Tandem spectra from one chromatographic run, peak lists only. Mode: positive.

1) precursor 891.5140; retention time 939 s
>20%: m/z 184.0736,505.2331,507.2490
<20%: m/z 120.9672,385.2735,387.2892,407.2562,409.2714,487.2211,891.5168

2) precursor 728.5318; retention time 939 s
>20%: m/z 184.0739,279.0868,297.0972,353.1595
<20%: m/z 255.0876,261.0769,300.0583,409.2197,465.2860,549.9973

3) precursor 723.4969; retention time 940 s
>20%: m/z 184.0728,603.5344,625.5175,723.4952
<20%: m/z 120.9664,185.0777,240.9691,376.8208,390.1890,486.8556

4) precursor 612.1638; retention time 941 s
>20%: m/z 223.0639,297.0828,299.0620,355.0703
<20%: m/z 73.0491,91.0581,281.0512,371.1015,373.0804,475.0052

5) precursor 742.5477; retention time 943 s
>20%: m/z 184.0736,251.0916,269.1022,381.2281
<20%: m/z 130.9738,160.1408,199.0947,594.1349,615.0345,723.4858

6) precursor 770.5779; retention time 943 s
>20%: m/z 184.0735,251.0918,269.1024
<20%: m/z 67.0518,113.0854,116.1071,381.2267,493.3600,723.5360

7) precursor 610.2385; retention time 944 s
>20%: m/z 299.0619,355.0701,415.0373
<20%: m/z 167.0558,223.0641,239.0956,281.0512,359.0287,371.1026,503.1077

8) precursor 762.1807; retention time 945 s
>20%: m/z 91.0580,149.0450,167.0556,184.0733,239.0948,534.9707
<20%: m/z 418.9955,460.9503,552.9802,623.0402

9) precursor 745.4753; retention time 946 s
>20%: m/z 71.0753,91.0580,184.0737,534.9711,745.4760
<20%: m/z 149.0453,167.0558,239.0961,460.9503,567.0283

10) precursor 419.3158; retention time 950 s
>20%: m/z 71.0548
<20%: m/z 147.0677,149.0239,288.8981

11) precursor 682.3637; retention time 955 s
>20%: m/z 184.0743,581.2434,637.3073,647.4214
<20%: m/z 416.8222

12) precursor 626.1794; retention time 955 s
>20%: m/z 223.0644,253.0718,297.0824,299.0623,313.0770,355.0700,369.0859
<20%: m/z 184.0734,281.0526,499.3868

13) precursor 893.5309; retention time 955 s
>20%: m/z 184.0737,407.2563,505.2324,509.2646
<20%: m/z 72.9253,72.9290,120.9668,389.3056,411.2872,723.5591

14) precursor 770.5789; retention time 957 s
>20%: m/z 184.0737,269.1024
<20%: m/z 58.0274,73.0393,251.0914,308.1441,388.2018,476.2219

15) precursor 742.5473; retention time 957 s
>20%: m/z 269.1022
<20%: m/z 107.8560,149.8764,170.9416,184.0733,233.0814,242.0993,251.0922,381.2273,479.3947

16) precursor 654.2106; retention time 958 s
>20%: m/z 249.0796,323.0982,355.0699,637.3063
<20%: m/z 225.0428,299.0619,371.1015,397.1195,429.0871,581.2442

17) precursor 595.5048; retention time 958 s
>20%: m/z 223.0639,249.1870,266.2114,277.1802,294.2070,299.0620,355.0694
<20%: m/z 238.1450,312.2167,489.0576

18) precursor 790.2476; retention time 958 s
>20%: m/z 184.0735,355.0705,369.0862,371.1025
<20%: m/z 223.0639,299.0628,359.0312,385.1176,443.1029,649.5150

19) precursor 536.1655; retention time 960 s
>20%: m/z 299.0621,415.0350,503.1066
<20%: m/z 149.0452,167.0566,281.0533,325.1379,359.0289,393.0499,395.4068

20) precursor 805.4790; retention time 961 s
>20%: m/z 184.0736,693.4856
<20%: m/z 134.9819,221.2505,274.2114,405.0824,596.2677,634.9300,767.4497,805.4755

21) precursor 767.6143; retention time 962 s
>20%: m/z 71.0432,184.0735,308.1495
<20%: m/z 71.0392,114.8636,159.8464,376.9574,537.7312,636.4316,723.5145

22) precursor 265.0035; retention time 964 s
>20%: m/z 256.0034,265.0035
<20%: m/z 83.8770,109.0459,174.9229,202.0694,241.9888,246.9110

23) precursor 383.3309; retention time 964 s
>20%: m/z 71.0544,383.3313
<20%: m/z 71.0503,81.0833,186.9946,191.1289,199.7867,282.1389

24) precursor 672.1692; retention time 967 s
>20%: m/z 223.0638,299.0612,355.0702,356.0704,357.0681,371.1024
<20%: m/z 239.0954,297.0826,359.0287,373.1008

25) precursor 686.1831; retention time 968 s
>20%: m/z 91.0581,149.0451,167.0556,221.0846,239.0953,355.0701,418.9956,475.0039,489.0560,563.0751

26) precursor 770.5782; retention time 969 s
>20%: m/z 184.0735,251.0914
<20%: m/z 162.9147,169.1928,169.9595,249.8852,269.1045,432.2215,723.5088

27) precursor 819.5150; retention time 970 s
>20%: m/z 184.0736,481.2330,482.2357
<20%: m/z 120.9669,339.2924,345.2153,361.2749,383.2538,459.2506,460.2534

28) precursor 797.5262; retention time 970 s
>20%: m/z 184.0735,339.2896,340.2929
<20%: m/z 71.0013,71.0055,74.0972,361.2739,362.2765,626.5332,723.4697

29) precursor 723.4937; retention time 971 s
>20%: m/z 184.0735,603.5358,625.5162,723.4916
<20%: m/z 110.9591,120.9664,136.9211,185.0775,278.1076,339.3377

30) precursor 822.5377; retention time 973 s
>20%: m/z 184.0735,262.2534,544.5095,562.5198,724.5705
<20%: m/z 185.0775,300.2898,532.5074,546.5223,723.4442

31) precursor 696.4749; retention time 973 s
>20%: m/z 568.3266,624.3909,680.4540
<20%: m/z 59.0613,93.0705,184.0743,273.9786,520.9079,623.3884,649.4306

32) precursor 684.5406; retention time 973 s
>20%: m/z 225.0760
<20%: m/z 184.0737,239.0965,299.0622,355.0704,355.2116,359.0281,429.0877,467.3392,639.3137

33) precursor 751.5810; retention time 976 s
>20%: m/z 184.0734,320.1494
<20%: m/z 185.0770,242.8064,302.1381,338.1615,432.2786,460.9107,496.3365,622.4875

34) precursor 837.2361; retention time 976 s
>20%: m/z 184.0734,299.0620,355.0699,356.0707,359.0287,371.1019,429.0887,430.0890
<20%: m/z 300.0630,360.0291

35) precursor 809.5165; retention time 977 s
>20%: m/z 184.0735,549.4879,624.5076
<20%: m/z 185.0771,239.2368,353.2863,386.2779,529.0058,623.5002,723.6097

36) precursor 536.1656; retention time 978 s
>20%: m/z 299.0623,415.0361,503.1081
<20%: m/z 149.0448,167.0563,183.9147,281.0508,359.0278,408.1030,505.5471

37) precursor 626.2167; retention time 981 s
>20%: m/z 223.0638,297.0829,299.0620,355.0705
<20%: m/z 239.0949,281.0508,359.0284,369.1213,387.1320,429.0890

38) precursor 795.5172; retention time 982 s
>20%: m/z 184.0737,624.5074
<20%: m/z 155.0106,185.0765,264.2687,313.2746,314.2777,385.2743,616.5699,623.5070

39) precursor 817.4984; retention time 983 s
>20%: m/z 184.0735,195.0032,355.0700,645.4858,817.4988
<20%: m/z 239.0956,299.0624,356.0707,357.0676,623.5050

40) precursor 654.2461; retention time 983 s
>20%: m/z 264.1234,265.1267,282.1342,283.1371,581.2436,637.3068
<20%: m/z 71.0861,184.0737,251.3184,370.0095

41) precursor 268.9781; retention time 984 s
>20%: m/z 268.9778
<20%: m/z 50.2658,54.7101,61.2592,62.5330,72.4871,72.4907,154.2161,168.3583

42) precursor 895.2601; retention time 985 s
>20%: m/z 184.0737,223.0640,323.0789,324.0800,355.0699,356.0707,371.1020,372.1032,429.0903,430.0903

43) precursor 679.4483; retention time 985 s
>20%: m/z 184.0736,605.3761,661.4391,679.4387
<20%: m/z 185.0773,549.3152,551.3283,567.3249,607.3861,623.3840

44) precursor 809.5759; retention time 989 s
>20%: m/z 184.0735,624.5074
<20%: m/z 95.0862,185.0773,186.0790,313.2739,385.2766,549.4871,623.5048,809.5778

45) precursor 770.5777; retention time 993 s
>20%: m/z 184.0736,195.0031,307.0818,325.0927,381.1541
<20%: m/z 196.0076,242.1237,279.0896,598.4884,723.3197

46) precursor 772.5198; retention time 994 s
>20%: m/z 184.0735,313.2740,314.2776,600.5076
<20%: m/z 203.1805,267.0871,269.2262,311.2576,339.2906,575.5056

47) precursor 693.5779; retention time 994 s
>20%: m/z 184.0734,276.1233,294.1337
<20%: m/z 83.0707,204.1387,280.1462

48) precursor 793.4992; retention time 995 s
>20%: m/z 184.0736,195.0032,622.4901
<20%: m/z 185.0782,196.0064,385.2737,577.5099,600.5096,621.4838,640.4944

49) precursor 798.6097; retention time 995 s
>20%: m/z 184.0735,307.0814,325.0917,381.1549
<20%: m/z 185.0773,264.2678,338.1553,389.2282,626.5182,723.3421

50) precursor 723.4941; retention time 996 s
>20%: m/z 184.0738,603.5341,625.5178,664.4638
<20%: m/z 51.0492,120.9667,185.0773,540.4748

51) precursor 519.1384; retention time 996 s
>20%: m/z 91.0580,149.0451,167.0556,299.0620,344.9768,359.0283,415.0370
<20%: m/z 70.9875,239.0950,281.0512

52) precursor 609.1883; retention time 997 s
>20%: m/z 149.0453,167.0557,239.0953,299.0619,359.0276,415.0374
<20%: m/z 91.0579,221.0853,281.0526,344.9769

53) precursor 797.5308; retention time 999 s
>20%: m/z 184.0736,626.5235
<20%: m/z 203.1802,269.2268,307.0813,325.0915,339.2891,340.2934,381.1543,599.5052

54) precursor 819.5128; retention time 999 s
>20%: m/z 184.0735,195.0032,648.5040
<20%: m/z 86.0971,196.0072,221.0003,522.5253,603.1848,626.5247,761.4465

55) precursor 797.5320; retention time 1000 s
>20%: m/z 184.0735,627.5279
<20%: m/z 185.0772,307.0828,326.0930,339.2904,340.2927,341.2975,382.1580,723.3560

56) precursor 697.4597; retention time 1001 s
>20%: m/z 264.2690,363.1716,364.1763,419.2358,420.2383,475.2998,476.3008
<20%: m/z 184.0738,474.4688,680.5280

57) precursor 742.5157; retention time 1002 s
>20%: m/z 184.0738,419.2351,475.2979
<20%: m/z 167.1070,205.1590,223.1696,363.1705,511.2300,544.5004,679.4482

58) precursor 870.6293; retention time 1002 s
>20%: m/z 184.0736,323.1130,379.1757,610.5269
<20%: m/z 71.0863,85.1020,305.1035,397.1864,509.3102,627.5256

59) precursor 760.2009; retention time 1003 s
>20%: m/z 167.0556,184.0736,239.0952,299.0620,415.0371,460.9516,475.0040,549.0228,575.5038,637.0940

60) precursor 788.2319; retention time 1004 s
>20%: m/z 70.9730,184.0735,361.2736,599.5028,603.5276,647.5041
<20%: m/z 70.9697,313.2742,601.5217,602.5197

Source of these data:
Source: Mus musculus
Acquired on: Q Exactive
This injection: genotype: wild type; extract: chloroform lipid extract, 3x diluted; material: whole brain
Title: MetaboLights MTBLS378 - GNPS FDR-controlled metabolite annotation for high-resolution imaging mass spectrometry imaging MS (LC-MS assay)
